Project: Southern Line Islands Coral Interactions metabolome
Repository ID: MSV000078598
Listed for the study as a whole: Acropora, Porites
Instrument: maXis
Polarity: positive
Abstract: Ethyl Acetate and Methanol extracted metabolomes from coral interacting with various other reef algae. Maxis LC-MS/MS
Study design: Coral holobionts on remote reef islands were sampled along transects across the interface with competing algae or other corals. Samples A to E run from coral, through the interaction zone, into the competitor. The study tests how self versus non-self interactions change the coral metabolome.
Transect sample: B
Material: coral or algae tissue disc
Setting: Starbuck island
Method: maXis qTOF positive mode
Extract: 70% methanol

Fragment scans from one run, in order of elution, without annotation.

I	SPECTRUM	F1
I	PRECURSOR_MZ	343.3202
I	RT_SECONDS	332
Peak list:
107.0867 <95>;
121.1081 <91>;
123.1250 <83>;
125.0651 <102>;
136.9381 <85>;
144.1104 <85>;
161.1448 <93>;
173.0871 <114>;
189.0175 <83>;
206.0628 <83>;
240.2479 <999>;
240.2925 <87>;
241.2608 <172>;
242.2774 <85>;
245.0894 <95>;
248.0021 <85>;
258.2780 <85>;
331.2321 <87>
END

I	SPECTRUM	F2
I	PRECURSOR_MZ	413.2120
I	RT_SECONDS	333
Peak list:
119.0934 <340>;
123.0875 <246>;
126.1068 <226>;
127.0473 <241>;
131.0767 <241>;
262.2718 <999>;
263.2704 <650>;
265.2920 <246>;
272.0748 <236>;
301.1544 <340>;
302.2177 <276>;
323.0140 <714>;
356.1738 <532>;
366.0620 <374>;
369.0364 <261>;
374.3628 <330>;
407.2185 <231>;
411.4045 <251>
END

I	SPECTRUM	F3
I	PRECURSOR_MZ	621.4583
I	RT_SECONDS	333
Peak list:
174.9619 <277>;
209.0882 <290>;
226.9743 <284>;
237.1189 <245>;
262.2689 <258>;
265.1234 <271>;
282.2273 <239>;
299.1700 <232>;
302.1519 <258>;
345.2036 <316>;
355.2233 <258>;
425.8347 <239>;
437.2213 <251>;
473.3093 <290>;
500.3063 <245>;
516.2225 <329>;
533.3159 <309>;
621.4502 <999>
END

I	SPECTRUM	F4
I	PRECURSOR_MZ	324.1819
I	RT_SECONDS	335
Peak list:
111.1241 <539>;
122.1068 <539>;
126.0390 <562>;
127.0496 <574>;
127.1169 <562>;
171.1235 <517>;
172.0673 <700>;
179.1198 <517>;
187.0291 <609>;
209.1613 <999>;
223.0452 <551>;
224.9876 <517>;
261.2518 <562>;
270.0758 <586>;
271.0809 <562>;
297.6743 <551>;
310.9652 <609>;
322.2485 <528>
END

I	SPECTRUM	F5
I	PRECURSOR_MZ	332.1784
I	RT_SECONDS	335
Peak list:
94.0763 <458>;
98.9943 <572>;
104.1169 <448>;
109.0732 <510>;
176.0377 <479>;
200.9942 <541>;
222.8966 <458>;
227.9650 <479>;
252.8686 <458>;
260.9334 <468>;
263.2858 <520>;
273.1593 <500>;
289.1687 <999>;
290.9203 <489>;
303.1873 <458>;
306.9593 <458>;
308.6985 <500>;
313.1699 <479>
END

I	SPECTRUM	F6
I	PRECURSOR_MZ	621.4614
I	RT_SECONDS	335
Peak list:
141.1557 <94>;
166.1095 <90>;
233.1967 <94>;
243.0650 <94>;
349.0641 <80>;
363.0729 <84>;
397.8541 <74>;
398.8154 <76>;
428.9579 <94>;
429.0651 <82>;
437.2159 <90>;
471.8900 <80>;
479.8401 <104>;
484.7577 <78>;
500.8407 <78>;
568.1009 <94>;
619.4274 <80>;
621.4636 <999>
END

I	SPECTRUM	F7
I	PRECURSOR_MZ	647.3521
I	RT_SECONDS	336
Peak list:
126.0375 <291>;
132.9979 <272>;
133.0920 <297>;
135.0163 <285>;
216.1815 <278>;
226.9713 <322>;
262.2672 <468>;
289.1678 <291>;
350.0683 <942>;
357.9219 <285>;
368.0789 <999>;
368.1461 <303>;
407.2507 <348>;
437.2157 <443>;
438.2210 <291>;
504.4643 <278>;
544.3351 <291>;
562.3749 <360>
END

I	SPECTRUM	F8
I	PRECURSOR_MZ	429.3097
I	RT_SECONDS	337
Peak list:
101.9571 <166>;
161.0083 <187>;
184.0873 <153>;
188.0949 <190>;
189.1008 <163>;
237.1526 <163>;
245.9970 <160>;
252.1349 <177>;
262.2855 <156>;
272.0912 <180>;
287.9979 <163>;
311.8925 <160>;
332.0078 <173>;
338.9271 <163>;
343.0326 <153>;
351.1609 <153>;
352.8077 <160>;
429.3134 <999>
END

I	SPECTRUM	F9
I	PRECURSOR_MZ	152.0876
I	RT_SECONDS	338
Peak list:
87.0271 <393>;
90.9103 <322>;
96.0324 <999>;
105.0410 <700>;
106.0696 <346>;
106.9961 <362>;
109.0150 <322>;
111.0570 <370>;
114.0415 <889>;
116.9368 <299>;
124.0101 <322>;
126.0532 <338>;
129.0700 <338>;
133.0189 <496>;
133.0714 <480>;
146.9847 <299>;
147.0327 <401>;
148.9848 <299>
END

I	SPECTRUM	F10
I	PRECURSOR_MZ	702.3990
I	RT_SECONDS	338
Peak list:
122.1068 <137>;
133.1204 <146>;
208.1079 <161>;
245.2383 <178>;
251.2538 <131>;
262.2727 <634>;
263.2716 <172>;
264.2867 <129>;
267.1789 <143>;
280.2826 <280>;
320.2186 <137>;
437.2303 <260>;
570.9271 <131>;
595.4254 <131>;
612.3636 <131>;
699.4005 <999>;
700.3230 <137>;
700.4127 <529>
END

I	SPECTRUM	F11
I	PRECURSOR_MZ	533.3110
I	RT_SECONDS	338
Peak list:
139.0870 <107>;
145.0702 <121>;
169.0623 <128>;
185.0499 <107>;
205.1552 <104>;
224.9189 <107>;
259.0815 <133>;
261.0813 <102>;
267.1757 <114>;
279.1461 <128>;
344.0914 <104>;
351.2840 <114>;
355.4259 <111>;
363.1260 <114>;
372.2553 <111>;
448.8345 <114>;
489.3745 <116>;
533.3083 <999>
END

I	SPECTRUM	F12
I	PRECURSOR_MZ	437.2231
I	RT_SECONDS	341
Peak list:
163.1191 <276>;
193.0517 <264>;
287.9844 <270>;
293.0733 <466>;
295.1829 <313>;
317.1841 <282>;
323.0493 <282>;
323.1638 <313>;
327.8682 <276>;
348.0385 <362>;
349.9163 <276>;
350.0764 <288>;
351.8998 <319>;
354.2411 <270>;
356.2219 <282>;
358.9469 <331>;
374.8867 <337>;
437.2224 <999>
END

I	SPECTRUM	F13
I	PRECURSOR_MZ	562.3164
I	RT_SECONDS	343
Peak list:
171.1105 <153>;
193.1264 <146>;
216.2225 <162>;
256.0596 <140>;
283.0386 <999>;
283.0824 <213>;
284.0411 <137>;
295.1966 <130>;
299.1838 <134>;
321.0847 <137>;
323.2068 <175>;
378.2509 <165>;
407.1302 <143>;
477.2928 <134>;
486.5781 <150>;
494.3229 <156>;
514.8892 <134>;
543.4022 <159>
END

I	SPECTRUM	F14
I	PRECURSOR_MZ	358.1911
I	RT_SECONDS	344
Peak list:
155.0386 <324>;
155.0931 <312>;
155.1898 <278>;
156.0459 <999>;
171.0896 <278>;
191.0491 <301>;
217.0545 <278>;
219.0667 <715>;
228.0744 <619>;
268.1395 <284>;
275.1476 <545>;
277.1565 <670>;
293.0761 <340>;
294.0786 <295>;
297.0668 <369>;
311.0910 <528>;
335.2266 <295>;
339.2790 <352>
END

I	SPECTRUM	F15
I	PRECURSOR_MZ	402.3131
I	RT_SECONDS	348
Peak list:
98.9845 <109>;
99.0538 <116>;
132.0745 <116>;
137.1408 <126>;
142.0130 <143>;
172.1509 <112>;
174.0881 <859>;
196.0306 <109>;
221.0462 <114>;
229.1446 <148>;
230.1535 <999>;
231.1587 <114>;
263.1534 <121>;
286.2204 <354>;
286.2609 <131>;
321.3523 <131>;
342.2950 <260>;
377.2413 <112>
END

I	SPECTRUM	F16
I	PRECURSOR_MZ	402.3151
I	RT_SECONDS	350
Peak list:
66.9695 <157>;
105.0165 <209>;
131.0927 <157>;
134.0744 <163>;
157.0226 <199>;
161.0336 <153>;
174.0876 <450>;
205.0213 <160>;
228.1995 <160>;
230.1543 <999>;
231.0830 <163>;
258.1085 <153>;
286.2209 <555>;
286.8708 <170>;
291.9329 <157>;
318.9163 <176>;
328.8961 <160>;
342.2826 <180>
END

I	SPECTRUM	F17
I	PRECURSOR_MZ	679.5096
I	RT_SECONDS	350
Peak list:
109.1058 <178>;
141.0989 <127>;
160.0878 <131>;
161.1411 <164>;
175.1199 <171>;
234.2496 <175>;
243.2233 <284>;
261.2402 <175>;
262.2419 <254>;
333.1694 <125>;
335.2861 <191>;
353.2939 <191>;
356.6691 <129>;
437.2195 <122>;
472.0630 <127>;
552.2584 <127>;
605.1446 <122>;
679.5134 <999>
END

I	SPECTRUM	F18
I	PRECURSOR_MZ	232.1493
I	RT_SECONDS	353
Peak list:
100.9586 <336>;
117.0724 <397>;
121.0686 <305>;
138.0303 <313>;
144.9623 <343>;
147.0041 <282>;
164.0406 <397>;
164.9929 <320>;
174.1099 <320>;
175.1146 <381>;
187.1080 <999>;
188.0808 <343>;
189.0707 <282>;
194.9230 <328>;
198.9283 <297>;
201.0930 <290>;
204.1074 <633>;
229.1175 <320>
END

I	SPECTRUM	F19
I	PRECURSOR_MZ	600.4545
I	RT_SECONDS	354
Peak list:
104.1134 <221>;
132.1134 <248>;
202.1444 <238>;
216.1347 <281>;
258.0509 <216>;
279.1594 <259>;
293.0767 <221>;
295.0906 <286>;
313.0995 <238>;
348.2131 <232>;
417.2285 <227>;
432.1215 <335>;
452.3159 <265>;
552.3893 <232>;
553.3254 <254>;
582.4470 <999>;
583.4489 <745>;
597.0682 <265>
END

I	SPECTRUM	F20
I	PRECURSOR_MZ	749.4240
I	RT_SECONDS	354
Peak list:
158.9691 <169>;
177.0930 <177>;
196.9625 <181>;
306.1404 <192>;
310.2076 <154>;
377.2297 <173>;
390.1224 <169>;
437.2148 <273>;
468.2650 <227>;
593.4407 <169>;
597.3163 <138>;
598.9422 <158>;
649.3496 <177>;
679.5139 <165>;
713.4012 <142>;
735.3303 <138>;
746.4801 <135>;
749.4151 <999>
END

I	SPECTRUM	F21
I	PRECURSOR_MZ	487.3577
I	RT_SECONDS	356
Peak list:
104.1173 <134>;
135.1320 <178>;
136.0963 <137>;
140.9713 <162>;
158.9390 <131>;
182.1050 <172>;
222.0980 <137>;
237.0729 <165>;
253.9396 <150>;
264.1585 <140>;
283.1376 <147>;
299.2354 <178>;
301.1840 <169>;
333.1803 <134>;
336.9184 <137>;
340.2145 <144>;
479.0818 <150>;
487.3606 <999>
END

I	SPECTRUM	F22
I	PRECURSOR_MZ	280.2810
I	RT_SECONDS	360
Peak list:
95.0907 <250>;
123.0213 <194>;
133.0875 <316>;
134.0674 <339>;
136.9404 <427>;
149.0316 <377>;
150.1069 <233>;
152.1156 <477>;
153.0425 <194>;
163.0835 <211>;
164.9929 <261>;
167.1089 <350>;
195.1010 <500>;
199.1108 <233>;
205.0099 <228>;
209.1154 <228>;
224.1454 <999>;
233.1268 <216>
END

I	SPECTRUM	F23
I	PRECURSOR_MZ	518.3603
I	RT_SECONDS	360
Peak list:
44.9545 <119>;
70.8956 <137>;
95.0577 <124>;
104.1136 <180>;
105.1185 <137>;
123.1295 <111>;
133.1058 <126>;
163.1623 <134>;
181.0376 <129>;
184.0864 <999>;
210.1141 <121>;
302.1519 <126>;
304.6760 <131>;
320.3006 <134>;
337.8872 <121>;
389.0146 <119>;
453.1842 <139>;
500.3152 <119>
END

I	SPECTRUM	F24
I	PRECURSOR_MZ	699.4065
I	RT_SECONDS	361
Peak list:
119.0947 <92>;
123.1295 <106>;
147.1199 <95>;
161.1422 <92>;
243.2295 <92>;
285.2448 <90>;
304.1794 <90>;
369.2430 <90>;
370.7093 <95>;
436.2149 <92>;
437.2181 <344>;
463.4020 <122>;
499.1406 <90>;
566.8018 <95>;
628.3913 <108>;
661.2418 <103>;
697.4854 <103>;
699.4052 <999>
END

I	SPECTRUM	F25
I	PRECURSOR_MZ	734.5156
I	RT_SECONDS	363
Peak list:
117.0983 <39>;
137.0732 <42>;
163.1597 <39>;
205.0640 <39>;
239.2292 <45>;
291.1071 <49>;
320.2139 <46>;
325.2568 <38>;
340.8095 <43>;
371.1732 <46>;
431.9063 <46>;
437.2241 <999>;
438.2267 <283>;
439.2213 <85>;
439.2399 <87>;
440.2304 <53>;
553.5501 <42>;
601.2924 <46>
END

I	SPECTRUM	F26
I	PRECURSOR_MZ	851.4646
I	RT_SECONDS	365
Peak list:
242.9316 <81>;
393.2857 <69>;
436.2357 <78>;
437.1674 <86>;
437.2273 <999>;
438.2253 <384>;
439.2805 <76>;
473.2877 <73>;
560.2906 <71>;
572.0406 <102>;
580.2869 <116>;
588.6790 <93>;
607.3647 <81>;
642.4044 <74>;
674.7662 <90>;
705.0981 <74>;
808.0716 <88>;
809.0792 <83>
END

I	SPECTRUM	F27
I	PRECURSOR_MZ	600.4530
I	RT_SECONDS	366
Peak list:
104.1136 <154>;
110.0378 <117>;
132.1097 <209>;
133.1058 <94>;
232.1948 <108>;
237.1679 <94>;
289.1780 <94>;
307.1128 <96>;
331.0547 <104>;
332.1747 <92>;
333.1876 <104>;
374.2665 <92>;
437.2388 <156>;
437.3506 <92>;
533.3033 <161>;
533.3165 <108>;
582.4389 <999>;
583.4476 <551>
END

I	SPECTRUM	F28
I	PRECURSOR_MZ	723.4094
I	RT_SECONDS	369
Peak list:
181.1367 <154>;
237.1005 <145>;
237.1526 <148>;
290.2180 <154>;
293.0665 <157>;
293.2320 <151>;
367.0966 <136>;
369.6944 <145>;
383.2053 <293>;
383.6938 <136>;
384.6965 <133>;
461.2664 <133>;
524.3264 <151>;
559.3488 <157>;
629.7642 <166>;
720.9897 <142>;
721.3871 <145>;
723.4099 <999>
END

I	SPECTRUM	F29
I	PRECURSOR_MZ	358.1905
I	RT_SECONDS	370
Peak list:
133.0783 <258>;
143.0872 <235>;
147.0349 <357>;
156.0453 <574>;
182.0475 <224>;
183.1137 <308>;
196.1249 <699>;
203.0382 <315>;
219.0630 <551>;
228.0720 <638>;
237.0729 <285>;
275.1433 <247>;
277.1583 <824>;
293.0755 <999>;
311.0854 <262>;
317.2003 <425>;
318.2069 <258>;
358.1892 <597>
END

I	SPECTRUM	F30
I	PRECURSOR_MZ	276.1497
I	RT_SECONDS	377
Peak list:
98.9864 <354>;
107.0970 <340>;
131.0098 <999>;
133.1127 <381>;
149.0225 <576>;
156.0443 <381>;
165.1796 <333>;
191.0325 <340>;
195.1064 <326>;
203.9738 <381>;
214.0155 <423>;
219.1091 <312>;
231.9553 <354>;
234.9708 <728>;
245.1424 <354>;
273.0146 <347>;
274.1801 <319>;
274.2988 <333>
END

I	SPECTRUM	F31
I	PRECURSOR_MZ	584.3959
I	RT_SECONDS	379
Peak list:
104.1152 <188>;
116.9820 <205>;
140.0770 <171>;
184.0873 <329>;
241.0058 <215>;
265.0684 <171>;
277.0285 <225>;
303.1804 <174>;
307.1896 <188>;
354.0988 <174>;
367.2121 <268>;
424.9521 <181>;
455.2331 <188>;
472.8288 <174>;
525.3173 <999>;
526.3239 <537>;
581.3758 <198>;
582.4193 <174>
END

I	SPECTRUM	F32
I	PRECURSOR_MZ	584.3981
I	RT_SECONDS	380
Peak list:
166.0941 <203>;
168.1242 <225>;
178.0797 <239>;
184.0873 <536>;
189.0133 <230>;
242.2991 <288>;
252.1981 <216>;
296.2132 <216>;
320.2036 <477>;
337.1303 <243>;
337.2985 <230>;
347.2110 <220>;
353.2902 <234>;
411.9275 <203>;
466.6556 <225>;
525.3168 <999>;
526.3243 <292>;
582.4240 <369>
END

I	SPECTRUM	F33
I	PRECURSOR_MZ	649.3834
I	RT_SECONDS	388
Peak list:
95.0926 <133>;
131.0927 <128>;
147.1325 <125>;
155.0188 <147>;
161.1407 <123>;
177.1394 <152>;
191.1647 <152>;
199.1614 <128>;
226.0338 <128>;
231.0558 <133>;
297.2795 <128>;
307.1826 <128>;
367.2492 <130>;
389.3317 <999>;
390.3282 <255>;
425.2065 <128>;
525.3121 <152>;
526.3337 <160>
END

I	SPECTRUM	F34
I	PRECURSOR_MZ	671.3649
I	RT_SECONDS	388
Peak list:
126.0934 <177>;
203.0708 <148>;
283.0390 <647>;
290.0282 <145>;
333.1985 <148>;
347.2258 <161>;
357.0804 <223>;
362.6938 <151>;
389.3209 <243>;
390.3255 <191>;
403.1639 <158>;
429.3353 <246>;
447.1200 <148>;
492.2828 <148>;
525.3205 <246>;
547.5349 <151>;
669.4634 <161>;
671.3615 <999>
END

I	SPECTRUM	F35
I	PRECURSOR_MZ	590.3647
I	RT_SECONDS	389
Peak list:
94.9529 <129>;
104.1134 <354>;
104.1352 <150>;
105.1232 <139>;
135.0881 <134>;
146.9924 <252>;
184.0845 <207>;
257.0543 <147>;
279.1661 <144>;
293.0836 <134>;
293.1688 <142>;
306.1230 <129>;
531.2850 <999>;
532.2806 <273>;
533.2932 <136>;
587.2891 <155>;
587.3584 <385>;
588.3677 <283>
END

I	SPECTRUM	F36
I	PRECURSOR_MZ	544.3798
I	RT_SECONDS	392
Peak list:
91.0584 <153>;
104.0905 <188>;
104.1139 <351>;
165.0977 <160>;
184.0844 <999>;
224.0809 <153>;
258.3024 <160>;
277.1964 <517>;
279.1557 <236>;
279.1800 <249>;
281.1602 <182>;
289.1736 <246>;
355.1633 <156>;
374.1895 <169>;
446.3795 <182>;
457.3199 <169>;
460.3179 <175>;
469.7954 <160>
END

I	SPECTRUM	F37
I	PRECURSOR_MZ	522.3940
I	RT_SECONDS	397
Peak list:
104.1149 <141>;
184.0863 <999>;
185.0882 <93>;
187.0808 <79>;
236.1636 <110>;
242.2974 <146>;
251.1435 <74>;
265.1689 <113>;
304.6899 <90>;
326.1801 <77>;
339.3047 <102>;
364.2990 <84>;
415.2306 <79>;
417.2312 <135>;
436.3106 <78>;
460.2794 <93>;
460.3096 <72>;
461.2772 <81>
END

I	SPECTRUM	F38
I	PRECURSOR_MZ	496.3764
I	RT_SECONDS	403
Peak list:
98.1013 <137>;
104.1134 <417>;
116.1121 <115>;
139.0237 <155>;
184.0867 <999>;
185.0927 <143>;
196.0715 <117>;
205.0629 <105>;
205.0882 <159>;
214.0872 <105>;
265.0878 <107>;
300.0954 <133>;
350.0652 <117>;
445.3055 <129>;
447.3305 <137>;
483.4046 <115>;
494.3982 <115>;
496.3704 <306>
END

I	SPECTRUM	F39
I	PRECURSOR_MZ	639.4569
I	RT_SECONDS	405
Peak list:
65.9133 <102>;
104.1149 <82>;
207.1873 <118>;
258.9983 <87>;
325.2282 <83>;
327.0578 <82>;
328.0629 <95>;
367.2187 <113>;
375.2067 <83>;
375.3456 <90>;
400.6700 <82>;
412.6672 <102>;
446.3081 <87>;
504.3843 <115>;
596.2758 <140>;
610.4665 <92>;
637.4370 <90>;
639.4512 <999>
END

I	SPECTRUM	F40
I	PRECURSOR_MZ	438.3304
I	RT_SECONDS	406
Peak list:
104.1131 <205>;
112.0977 <116>;
148.0800 <123>;
155.0193 <181>;
180.1629 <154>;
184.0823 <152>;
209.0940 <118>;
257.1629 <116>;
260.1046 <123>;
261.1730 <172>;
266.3042 <999>;
267.3017 <283>;
268.3156 <154>;
284.3108 <248>;
285.3166 <147>;
296.6930 <123>;
314.1323 <118>;
436.3100 <176>
END

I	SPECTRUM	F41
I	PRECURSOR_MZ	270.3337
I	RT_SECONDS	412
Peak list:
98.9904 <342>;
99.0506 <477>;
109.1127 <504>;
121.1074 <396>;
127.0182 <342>;
128.9932 <369>;
136.9405 <999>;
138.9744 <459>;
150.9494 <342>;
161.1195 <342>;
174.1414 <468>;
183.0194 <621>;
186.1319 <396>;
199.1446 <342>;
212.9134 <441>;
237.1067 <369>;
243.0868 <360>;
270.3340 <405>
END

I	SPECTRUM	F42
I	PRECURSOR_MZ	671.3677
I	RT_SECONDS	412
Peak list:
133.1082 <241>;
265.0284 <416>;
270.3294 <386>;
283.0363 <863>;
285.0533 <241>;
299.1804 <223>;
312.9692 <223>;
316.2844 <206>;
320.1902 <206>;
357.1580 <237>;
429.3321 <210>;
491.2908 <478>;
492.2921 <350>;
509.2997 <416>;
519.2751 <219>;
653.3527 <210>;
669.4359 <237>;
671.3665 <999>
END

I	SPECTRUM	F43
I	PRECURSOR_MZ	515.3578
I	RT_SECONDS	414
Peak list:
104.1130 <146>;
159.0093 <102>;
203.0737 <100>;
205.0441 <95>;
205.1097 <99>;
215.0826 <89>;
231.1526 <93>;
246.1688 <100>;
247.1816 <102>;
259.1008 <93>;
339.1544 <95>;
347.2914 <100>;
352.0605 <100>;
384.0020 <122>;
415.8474 <99>;
457.2966 <148>;
513.3807 <126>;
515.3583 <999>
END

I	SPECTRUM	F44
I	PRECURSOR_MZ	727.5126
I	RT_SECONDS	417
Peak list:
185.1014 <314>;
192.1264 <460>;
212.0748 <328>;
213.1836 <387>;
219.8936 <350>;
273.0475 <343>;
333.2240 <357>;
336.2684 <350>;
344.2872 <379>;
359.2487 <321>;
381.1833 <343>;
433.2311 <314>;
447.1368 <387>;
487.8127 <379>;
564.2931 <299>;
573.2553 <314>;
647.5302 <321>;
727.5097 <999>
END

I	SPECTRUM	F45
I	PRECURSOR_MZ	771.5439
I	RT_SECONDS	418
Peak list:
104.1128 <260>;
207.1501 <254>;
242.2992 <237>;
307.1373 <254>;
335.2108 <248>;
371.0812 <288>;
393.3490 <220>;
403.2999 <220>;
419.2076 <254>;
420.3446 <282>;
424.3492 <248>;
431.2820 <220>;
454.3715 <220>;
461.3092 <209>;
471.1813 <226>;
586.9515 <243>;
657.3628 <226>;
771.5449 <999>
END

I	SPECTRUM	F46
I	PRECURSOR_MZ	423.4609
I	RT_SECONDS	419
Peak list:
109.1044 <208>;
136.1288 <247>;
140.1501 <999>;
148.1623 <267>;
162.1393 <203>;
191.1207 <237>;
196.1170 <282>;
223.0036 <208>;
231.1859 <223>;
250.1257 <247>;
254.1548 <228>;
264.2912 <386>;
337.1340 <208>;
339.1764 <208>;
344.9227 <297>;
365.1695 <228>;
379.3163 <237>;
390.3423 <213>
END

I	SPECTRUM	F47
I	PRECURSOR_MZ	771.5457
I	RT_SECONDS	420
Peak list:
127.0496 <155>;
229.1266 <132>;
283.1913 <152>;
331.1562 <142>;
345.2222 <139>;
347.2147 <136>;
353.9678 <132>;
390.3348 <149>;
417.3107 <132>;
438.2502 <136>;
448.1771 <146>;
448.2318 <132>;
460.2838 <139>;
476.2977 <142>;
512.7733 <139>;
695.3176 <152>;
695.4384 <136>;
771.5513 <999>
END

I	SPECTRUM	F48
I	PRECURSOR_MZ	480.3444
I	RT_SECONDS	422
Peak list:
104.1131 <999>;
125.0098 <289>;
125.1142 <195>;
184.0835 <533>;
185.0825 <209>;
213.1806 <231>;
237.0056 <200>;
265.1559 <209>;
271.2219 <204>;
273.1956 <200>;
296.2680 <275>;
310.3373 <204>;
310.3724 <222>;
313.8819 <200>;
341.3313 <639>;
353.0958 <231>;
356.2407 <204>;
418.2415 <226>
END

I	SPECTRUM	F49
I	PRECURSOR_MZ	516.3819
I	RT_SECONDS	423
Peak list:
104.1148 <570>;
117.0998 <372>;
146.9957 <250>;
147.1224 <245>;
184.1008 <250>;
197.0407 <236>;
227.0824 <217>;
262.0664 <226>;
301.1649 <269>;
316.9750 <221>;
322.1092 <221>;
389.8749 <236>;
405.1687 <231>;
445.2281 <226>;
457.2989 <999>;
458.2958 <339>;
459.3010 <368>;
460.3284 <240>
END

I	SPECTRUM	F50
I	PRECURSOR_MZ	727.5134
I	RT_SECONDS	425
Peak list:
161.0816 <91>;
176.0509 <96>;
244.1088 <115>;
265.1883 <91>;
312.8425 <91>;
363.2816 <93>;
388.2785 <111>;
391.2989 <100>;
396.2519 <122>;
419.2003 <143>;
421.0713 <93>;
448.3326 <111>;
449.3703 <98>;
456.3310 <126>;
460.3176 <117>;
466.3031 <93>;
495.2705 <102>;
727.5131 <999>
END

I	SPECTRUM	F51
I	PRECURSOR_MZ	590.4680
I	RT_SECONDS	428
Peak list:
98.9845 <471>;
121.0737 <443>;
133.0943 <726>;
165.1055 <481>;
177.1257 <622>;
193.1403 <669>;
247.2244 <716>;
253.1663 <688>;
270.3293 <990>;
291.2550 <999>;
311.2883 <462>;
319.1721 <490>;
332.1784 <490>;
362.2732 <556>;
481.2801 <462>;
493.2779 <443>;
512.3379 <575>;
588.3724 <763>
END

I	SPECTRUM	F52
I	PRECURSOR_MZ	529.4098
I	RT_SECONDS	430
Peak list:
154.9816 <329>;
155.0327 <416>;
165.1080 <341>;
173.0311 <304>;
176.1275 <285>;
184.0874 <757>;
221.1498 <304>;
258.3132 <298>;
267.1709 <323>;
269.2946 <323>;
298.1313 <304>;
301.1184 <304>;
315.2127 <304>;
341.3297 <999>;
342.2111 <298>;
342.3295 <670>;
343.3276 <447>;
507.2489 <292>
END

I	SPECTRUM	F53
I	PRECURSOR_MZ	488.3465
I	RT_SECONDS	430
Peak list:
104.1291 <82>;
120.9730 <221>;
121.0687 <90>;
146.0073 <120>;
177.0061 <793>;
195.0186 <120>;
220.0517 <100>;
365.3292 <174>;
427.2845 <114>;
430.3236 <88>;
443.2521 <90>;
445.3013 <999>;
445.3705 <75>;
446.3074 <362>;
447.3164 <379>;
448.3158 <97>;
448.3224 <76>;
463.2905 <106>
END

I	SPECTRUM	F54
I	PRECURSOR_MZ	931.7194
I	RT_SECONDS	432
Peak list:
297.2487 <77>;
303.1943 <77>;
305.1939 <84>;
312.3465 <105>;
385.2199 <79>;
386.1150 <74>;
448.3479 <240>;
450.3644 <110>;
466.3628 <999>;
467.2411 <87>;
467.3618 <226>;
468.3734 <148>;
469.3890 <180>;
490.3526 <130>;
534.3186 <76>;
543.1982 <74>;
553.3208 <74>;
714.4630 <74>
END

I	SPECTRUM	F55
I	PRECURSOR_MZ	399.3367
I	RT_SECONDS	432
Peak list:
114.1002 <189>;
119.0943 <192>;
128.0381 <144>;
133.0806 <160>;
136.9390 <247>;
151.1549 <147>;
161.9762 <186>;
210.9893 <163>;
229.0000 <227>;
276.9225 <173>;
283.1243 <144>;
286.3226 <314>;
293.1279 <147>;
308.2231 <147>;
338.0813 <150>;
340.1926 <160>;
366.4275 <144>;
399.3370 <999>
END

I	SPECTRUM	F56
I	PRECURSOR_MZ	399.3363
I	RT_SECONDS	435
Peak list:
91.0603 <167>;
110.1109 <226>;
115.0995 <167>;
119.0948 <468>;
121.0687 <180>;
133.0760 <205>;
149.0261 <205>;
154.1304 <176>;
175.0330 <176>;
192.9595 <222>;
210.9864 <171>;
241.1264 <213>;
243.1861 <188>;
255.9004 <209>;
286.3279 <548>;
296.3469 <171>;
339.2139 <192>;
399.3361 <999>
END

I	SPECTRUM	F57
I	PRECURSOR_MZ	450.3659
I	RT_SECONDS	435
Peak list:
118.9276 <124>;
153.0347 <126>;
159.1323 <124>;
182.0691 <162>;
227.1514 <124>;
237.1113 <126>;
267.1269 <131>;
280.3180 <143>;
332.2162 <124>;
366.8870 <133>;
376.3200 <335>;
377.3212 <182>;
400.2953 <196>;
421.9172 <129>;
432.3549 <999>;
433.3140 <187>;
433.3604 <335>;
434.3650 <133>
END

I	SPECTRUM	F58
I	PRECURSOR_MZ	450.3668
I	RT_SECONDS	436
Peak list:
71.9858 <169>;
109.0120 <187>;
151.1451 <190>;
165.0412 <219>;
177.1222 <172>;
178.1302 <176>;
179.1624 <176>;
182.0699 <259>;
194.0745 <212>;
203.1276 <208>;
238.1670 <172>;
270.3409 <190>;
298.1622 <176>;
376.3224 <234>;
377.3278 <262>;
415.3056 <262>;
432.3590 <999>;
433.3585 <456>
END

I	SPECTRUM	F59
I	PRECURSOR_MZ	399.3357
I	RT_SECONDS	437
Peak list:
114.1030 <156>;
121.0964 <136>;
132.1088 <122>;
137.0640 <139>;
145.1086 <150>;
151.0815 <144>;
167.1270 <130>;
184.1467 <141>;
192.9809 <127>;
198.0198 <156>;
217.1103 <139>;
237.1251 <127>;
259.1040 <136>;
263.1761 <136>;
283.1477 <125>;
284.3480 <150>;
313.3320 <136>;
399.3341 <999>
END

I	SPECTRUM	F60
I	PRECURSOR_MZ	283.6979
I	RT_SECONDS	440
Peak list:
61.9244 <586>;
104.1161 <999>;
107.0909 <586>;
129.1288 <626>;
133.1153 <639>;
135.1260 <759>;
137.0313 <586>;
150.1020 <719>;
172.9626 <693>;
185.1393 <653>;
192.9799 <626>;
195.0036 <586>;
209.1459 <546>;
210.9806 <599>;
211.9792 <599>;
217.9088 <653>;
229.0000 <573>;
236.0260 <546>
END

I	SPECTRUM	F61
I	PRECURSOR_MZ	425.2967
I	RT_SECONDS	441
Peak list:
109.1094 <848>;
135.0626 <848>;
189.1720 <651>;
204.7848 <999>;
232.1554 <681>;
237.0945 <666>;
239.1523 <696>;
265.1494 <726>;
274.7078 <772>;
281.0783 <726>;
295.1830 <651>;
312.1880 <651>;
325.3395 <741>;
339.1691 <636>;
382.2255 <726>;
383.3236 <772>;
416.0422 <651>;
423.3084 <696>
END

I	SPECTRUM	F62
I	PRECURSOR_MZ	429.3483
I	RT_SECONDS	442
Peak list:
119.0948 <133>;
141.1746 <122>;
144.1152 <136>;
147.1055 <156>;
175.0804 <128>;
183.0679 <131>;
195.0759 <145>;
241.1975 <145>;
251.0741 <122>;
275.1500 <139>;
276.1877 <122>;
286.1903 <145>;
287.1238 <148>;
331.3518 <125>;
397.8622 <145>;
410.4544 <165>;
411.4511 <133>;
429.3482 <999>
END

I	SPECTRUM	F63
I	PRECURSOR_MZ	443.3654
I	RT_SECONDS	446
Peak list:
105.1206 <62>;
129.1356 <66>;
134.1113 <62>;
180.0988 <58>;
194.1291 <59>;
214.1874 <57>;
225.1788 <61>;
233.1300 <71>;
255.0033 <58>;
257.0799 <61>;
283.1310 <71>;
284.6972 <69>;
341.2213 <57>;
343.2945 <62>;
363.1944 <67>;
365.1087 <58>;
391.1926 <58>;
443.3667 <999>
END

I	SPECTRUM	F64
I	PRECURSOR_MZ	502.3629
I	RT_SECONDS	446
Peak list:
91.0603 <301>;
113.0066 <772>;
119.0926 <270>;
120.9745 <243>;
175.1542 <264>;
177.0027 <423>;
193.1016 <264>;
204.1957 <254>;
321.2346 <243>;
348.6813 <275>;
349.2279 <248>;
380.4647 <307>;
409.3462 <301>;
433.2105 <254>;
441.2972 <322>;
459.3174 <999>;
460.3264 <555>;
461.3136 <338>
END

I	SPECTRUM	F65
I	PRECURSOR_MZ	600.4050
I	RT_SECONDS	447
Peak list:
105.1159 <476>;
120.0939 <349>;
168.9874 <412>;
249.1476 <349>;
251.1088 <412>;
275.1500 <357>;
304.1690 <380>;
311.2796 <444>;
331.2069 <373>;
332.7301 <349>;
349.2205 <491>;
376.3401 <365>;
405.2307 <389>;
432.5023 <420>;
473.3346 <999>;
474.3390 <801>;
532.4023 <809>;
598.2995 <365>
END

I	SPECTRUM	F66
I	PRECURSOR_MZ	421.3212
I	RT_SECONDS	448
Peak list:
110.0984 <418>;
163.8546 <364>;
167.0781 <380>;
171.0845 <472>;
184.0819 <356>;
224.1137 <426>;
231.1799 <441>;
249.2074 <356>;
250.1743 <441>;
291.2498 <387>;
309.2268 <658>;
331.2830 <558>;
332.2220 <449>;
337.2328 <364>;
357.2709 <380>;
359.2903 <364>;
403.3210 <999>;
419.2996 <550>
END

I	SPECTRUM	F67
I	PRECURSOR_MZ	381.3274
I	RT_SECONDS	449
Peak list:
97.0631 <376>;
105.0736 <355>;
109.0723 <999>;
109.1065 <355>;
133.1128 <463>;
151.1549 <391>;
153.1386 <463>;
177.1412 <384>;
179.1556 <717>;
201.1749 <355>;
209.1631 <405>;
223.2210 <405>;
233.2047 <630>;
265.1332 <601>;
265.1624 <355>;
303.1493 <413>;
321.2982 <362>;
332.2888 <507>
END

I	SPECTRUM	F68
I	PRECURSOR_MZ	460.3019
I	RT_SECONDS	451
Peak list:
121.1103 <546>;
123.0544 <481>;
147.0524 <500>;
150.1362 <500>;
165.0645 <583>;
202.1330 <999>;
208.1446 <860>;
209.1270 <564>;
220.1431 <546>;
224.2270 <490>;
226.1532 <712>;
247.1817 <490>;
290.1584 <611>;
350.1828 <638>;
379.2195 <537>;
402.3018 <916>;
402.3389 <490>;
460.2961 <934>
END

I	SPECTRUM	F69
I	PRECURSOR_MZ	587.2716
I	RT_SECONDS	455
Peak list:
104.1088 <168>;
187.1217 <164>;
295.2343 <222>;
317.1204 <175>;
324.3530 <171>;
340.1889 <178>;
375.2677 <164>;
418.7424 <198>;
433.2892 <205>;
445.3499 <192>;
472.3097 <168>;
473.3105 <181>;
519.3569 <171>;
528.2490 <178>;
543.2829 <178>;
544.2856 <175>;
585.4818 <298>;
587.2696 <999>
END

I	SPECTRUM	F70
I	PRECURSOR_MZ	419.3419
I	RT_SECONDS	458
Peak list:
109.0753 <764>;
156.1087 <571>;
168.1191 <479>;
199.1053 <438>;
212.1328 <500>;
242.1257 <469>;
245.1580 <438>;
264.2330 <448>;
267.1758 <520>;
273.1101 <479>;
309.1604 <621>;
319.1724 <469>;
359.2224 <571>;
363.3651 <459>;
401.3158 <510>;
401.3437 <581>;
417.2799 <999>;
417.3243 <876>
END

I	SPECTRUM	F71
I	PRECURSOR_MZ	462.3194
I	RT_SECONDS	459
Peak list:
107.9743 <469>;
125.1053 <500>;
162.1343 <459>;
187.0999 <469>;
200.1233 <520>;
207.1042 <571>;
209.1377 <469>;
225.0533 <571>;
227.1664 <479>;
265.1689 <469>;
304.1933 <510>;
309.1506 <571>;
336.8929 <500>;
344.1580 <479>;
348.1686 <489>;
402.2835 <846>;
419.1892 <479>;
460.3203 <999>
END

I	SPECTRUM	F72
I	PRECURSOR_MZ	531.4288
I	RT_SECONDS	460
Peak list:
101.0627 <137>;
131.1155 <140>;
167.1501 <128>;
249.1351 <137>;
249.2042 <146>;
255.1305 <146>;
257.1182 <160>;
301.2393 <148>;
304.1794 <148>;
335.3748 <134>;
374.1935 <163>;
377.2569 <137>;
421.2061 <137>;
473.3394 <303>;
492.2630 <134>;
529.3688 <143>;
529.4038 <168>;
531.4249 <999>
END

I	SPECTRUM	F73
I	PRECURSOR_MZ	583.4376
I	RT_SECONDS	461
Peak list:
174.1243 <248>;
186.1373 <179>;
215.1481 <176>;
243.1562 <158>;
267.1823 <176>;
293.1961 <165>;
302.2334 <245>;
305.1349 <158>;
307.0955 <169>;
308.1288 <172>;
339.2882 <183>;
365.3027 <162>;
519.1392 <169>;
520.2100 <176>;
536.7461 <203>;
580.3541 <165>;
581.3737 <310>;
583.4397 <999>
END

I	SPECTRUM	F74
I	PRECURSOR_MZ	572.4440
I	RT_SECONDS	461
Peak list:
117.0984 <272>;
149.1063 <319>;
157.1119 <795>;
175.1458 <999>;
186.1373 <466>;
206.1515 <481>;
215.1654 <439>;
269.1118 <277>;
273.2121 <282>;
291.2343 <293>;
314.2276 <288>;
322.2415 <350>;
331.2332 <377>;
388.2709 <392>;
430.2658 <277>;
447.3209 <398>;
467.6882 <282>;
512.4021 <575>
END
